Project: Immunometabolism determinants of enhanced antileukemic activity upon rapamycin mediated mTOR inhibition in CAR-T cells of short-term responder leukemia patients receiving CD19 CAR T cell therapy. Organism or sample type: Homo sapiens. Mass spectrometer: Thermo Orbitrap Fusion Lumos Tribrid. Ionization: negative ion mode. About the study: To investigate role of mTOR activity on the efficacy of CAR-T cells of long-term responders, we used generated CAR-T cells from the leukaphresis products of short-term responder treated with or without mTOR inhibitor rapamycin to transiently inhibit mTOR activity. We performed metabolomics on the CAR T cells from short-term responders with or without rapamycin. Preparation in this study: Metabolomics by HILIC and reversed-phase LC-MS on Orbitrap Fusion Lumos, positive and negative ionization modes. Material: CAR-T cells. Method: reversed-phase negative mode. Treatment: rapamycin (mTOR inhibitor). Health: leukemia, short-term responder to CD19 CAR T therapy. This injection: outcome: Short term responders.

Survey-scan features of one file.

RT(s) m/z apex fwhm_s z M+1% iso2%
25 500.7844 3.3e5 40 - - -
25 162.8935 1.3e5 52 - - -
25 660.7095 1.3e5 37 - - -
25 379.7863 7.3e4 22 - - -
26 497.7879 9.0e4 35 - - -
27 163.9414 1.4e5 44 - - -
27 241.8920 1.2e5 42 - - -
27 223.9020 1.1e5 39 - - -
29 156.8949 8.7e4 54 - - -
29 235.9401 8.6e4 30 - - -
29 308.8574 1.1e5 30 - - -
29 257.8565 1.0e5 40 - - -
29 316.7787 8.8e4 33 - - -
29 467.7861 8.8e4 37 1 27 -
33 502.7802 1.2e5 39 - - -
33 233.9309 7.3e5 44 - - -
33 101.9412 3.7e5 39 1 8 -
33 118.9268 3.0e5 21 - - -
33 311.8519 2.1e5 41 - - -
33 252.9162 8.6e4 38 - - -
33 418.8461 7.9e4 34 - - -
34 205.9358 2.1e5 43 - - -
35 236.9287 5.5e5 43 - - -
35 350.8584 3.0e5 39 1 9 -
36 114.9342 4.9e5 43 - - -
36 216.8537 2.9e5 39 - - -
36 174.8640 1.1e5 40 - - -
36 200.9332 8.5e4 53 - - -
36 116.9329 7.7e4 31 - - -
36 130.9365 1.1e5 32 - - -
36 208.9344 9.6e4 22 - - -
39 537.7685 1.2e5 34 - - -
39 217.8608 7.9e4 49 - - -
40 262.8512 1.8e5 37 - - -
41 119.9075 1.8e5 28 - - -
41 143.9356 1.5e5 44 - - -
41 165.8945 7.3e4 27 - - -
41 163.8975 2.0e5 28 - - -
41 235.9119 9.7e4 44 - - -
41 147.9469 9.4e4 31 - - -
41 235.9149 9.0e4 40 - - -
42 102.9335 1.1e5 2 - - -
43 420.8413 5.6e5 39 - - -
43 173.8713 1.0e5 38 - - -
43 235.9402 9.9e4 15 - - -
45 311.8335 1.7e5 37 - - -
45 378.7784 4.0e5 33 - - -
45 224.8613 1.1e5 39 - - -
45 102.9336 1.0e5 5 - - -
45 568.7713 7.4e4 34 - - -
46 285.9084 4.7e5 44 1 8 -
46 424.8183 1.3e5 31 1 14 -
46 251.8222 9.3e4 32 - - -
46 114.9517 7.5e4 53 - - -
46 257.9135 2.5e5 43 - - -
46 205.8397 2.1e5 27 - - -
46 207.8368 1.8e5 27 - - -
46 259.8559 1.6e5 37 - - -
46 278.8531 1.3e5 39 - - -
46 324.8588 1.3e5 37 - - -
46 287.7758 9.8e4 30 - - -
46 376.7834 7.8e4 33 - - -
47 309.8566 5.4e5 42 - - -
47 356.8305 3.2e5 36 - - -
47 118.9268 2.9e5 23 - - -
47 377.8439 1.3e5 37 - - -
47 197.9402 1.1e5 54 - - -
47 446.7661 1.6e5 31 - - -
47 196.9411 1.3e5 54 - - -
48 217.8655 3.3e5 37 - - -
49 237.9303 2.0e5 44 - - -
49 174.9263 1.2e5 31 - - -
49 125.8732 1.4e5 35 - - -
49 157.8631 9.5e4 35 - - -
49 127.8702 9.3e4 35 - - -
49 172.9372 8.8e4 53 - - -
50 239.9029 7.5e5 44 - - -
50 215.8684 6.0e5 36 - - -
50 315.8639 2.2e5 39 - - -
50 170.9415 1.5e5 53 - - -
50 102.9336 9.5e4 6 - - -
50 199.9363 8.5e4 53 - - -
50 218.8535 1.1e5 42 - - -
52 144.9919 8.6e4 55 - - -
53 134.8947 2.6e5 27 - - -
53 275.8796 8.6e4 42 - - -
53 466.8339 5.1e5 6 1 23 15
53 246.9596 1.0e5 5 - - -
54 101.9338 9.5e4 29 - - -
55 389.8865 4.0e5 4 1 31 24
55 304.9090 3.8e5 6 1 22 90
55 423.8368 1.6e5 5 1 22 40
55 375.8312 1.5e5 5 1 34 -
55 353.8834 1.5e5 6 - - -
55 347.8364 1.5e5 6 1 25 -
55 308.9053 1.4e5 6 1 20 -
55 421.8380 1.4e5 6 1 28 -
55 265.8772 1.1e5 6 - - -
55 273.9107 1.1e5 5 - - -
55 420.8893 9.5e4 4 - - -
55 349.9066 8.4e4 5 - - -
55 503.8668 8.2e4 3 1 34 44
55 136.8917 8.0e4 27 - - -
55 116.9334 8.0e4 16 - - -
55 387.9406 7.6e4 3 - - -
55 492.7585 7.5e4 5 - - -
55 583.7614 7.5e4 5 - - -
55 230.9090 5.7e5 6 1 23 12
55 288.9365 2.5e5 5 1 19 -
55 148.9497 2.2e5 6 1 14 48
55 534.8212 1.7e5 6 1 34 -
55 312.9169 1.3e5 5 1 23 -
55 184.9034 1.1e5 6 - - -
55 262.9299 1.1e5 4 - - -
55 580.8143 9.0e4 4 - - -
55 321.9117 8.0e4 5 - - -
55 388.9373 7.9e4 4 - - -
56 343.8935 6.0e5 4 - - -
56 457.8741 2.1e5 4 1 34 28
56 491.8240 9.8e4 6 - - -
56 102.9887 9.8e4 6 - - -
56 345.8910 9.1e4 5 - - -
56 489.8256 7.4e4 6 - - -
57 132.9235 5.5e5 31 - - -
57 408.9340 5.0e5 3 - - -
57 303.9135 4.9e5 4 - - -
57 411.8813 4.6e5 3 - - -
57 329.8385 3.4e5 33 - - -
57 340.9464 2.2e5 3 1 34 -
57 485.8814 1.9e5 3 - - -
57 602.8092 1.6e5 3 - - -
57 298.8964 1.6e5 3 - - -
57 260.9162 1.5e5 3 - - -
57 514.7534 1.3e5 2 - - -
57 256.8463 1.2e5 2 - - -
57 525.8614 1.2e5 2 - - -
57 252.8908 1.2e5 3 - - -
57 275.9187 1.1e5 3 - - -
57 216.9371 1.1e5 2 - - -
57 116.9219 1.0e5 22 - - -
57 299.9193 9.6e4 3 - - -
57 353.8960 8.2e4 35 - - -
57 410.8125 7.6e4 34 - - -
57 184.9160 5.4e5 4 - - -
57 488.8286 4.6e5 3 - - -
57 556.8157 3.6e5 3 - - -
57 624.8038 3.2e5 3 - - -
57 479.8684 3.2e5 3 - - -
57 544.9087 2.6e5 3 - - -
57 242.9435 2.3e5 3 - - -
57 320.8784 2.2e5 3 - - -
57 397.8258 2.2e5 3 - - -
57 258.9157 2.2e5 4 - - -
57 330.8993 1.3e5 3 - - -
58 342.8728 7.5e5 4 - - -
58 396.8913 5.4e5 4 - - -
58 274.8853 3.7e5 4 - - -
58 326.9034 3.7e5 6 - - -
58 433.8755 3.5e5 4 - - -
58 378.9175 3.3e5 5 - - -
58 464.8788 3.0e5 4 - - -
58 328.9039 3.0e5 4 - - -
58 320.8908 3.0e5 3 - - -
58 462.8785 2.7e5 5 - - -
58 151.0708 2.7e5 56 - - -
58 334.9114 2.4e5 3 - - -
58 238.9317 2.3e5 6 - - -
58 680.8831 2.2e5 4 - - -
58 310.9311 1.6e5 3 - - -
58 252.9033 1.5e5 3 - - -
58 297.9008 1.4e5 4 - - -
58 102.9568 1.3e5 3 - - -
58 110.9700 1.2e5 3 - - -
58 393.8938 1.1e5 3 - - -
59 711.8378 7.2e5 5 1 21 -
59 410.8607 7.0e5 4 - - -
59 478.8478 6.3e5 5 - - -
59 546.8353 6.3e5 4 - - -
59 779.8240 6.1e5 5 - - -
59 838.8526 5.9e5 4 - - -
59 501.8630 5.5e5 4 - - -
59 614.8233 4.8e5 4 - - -
59 200.9653 4.6e5 5 - - -
59 954.7599 4.1e5 5 - - -
59 682.8108 4.0e5 4 - - -
59 582.8796 3.8e5 7 - - -
59 569.8500 3.6e5 4 - - -
59 847.8100 3.5e5 5 - - -
59 906.8396 3.5e5 5 - - -
59 532.8661 3.3e5 4 - - -
59 598.8537 3.2e5 6 - - -
59 514.8923 3.1e5 7 - - -
59 446.9048 3.0e5 5 - - -
59 530.8659 3.0e5 6 - - -
59 637.8385 2.9e5 4 - - -
59 666.8412 2.9e5 4 - - -
59 668.8419 2.7e5 3 - - -
59 600.8541 2.6e5 4 - - -
59 398.8867 2.2e5 3 - - -
59 802.8154 2.2e5 3 - - -
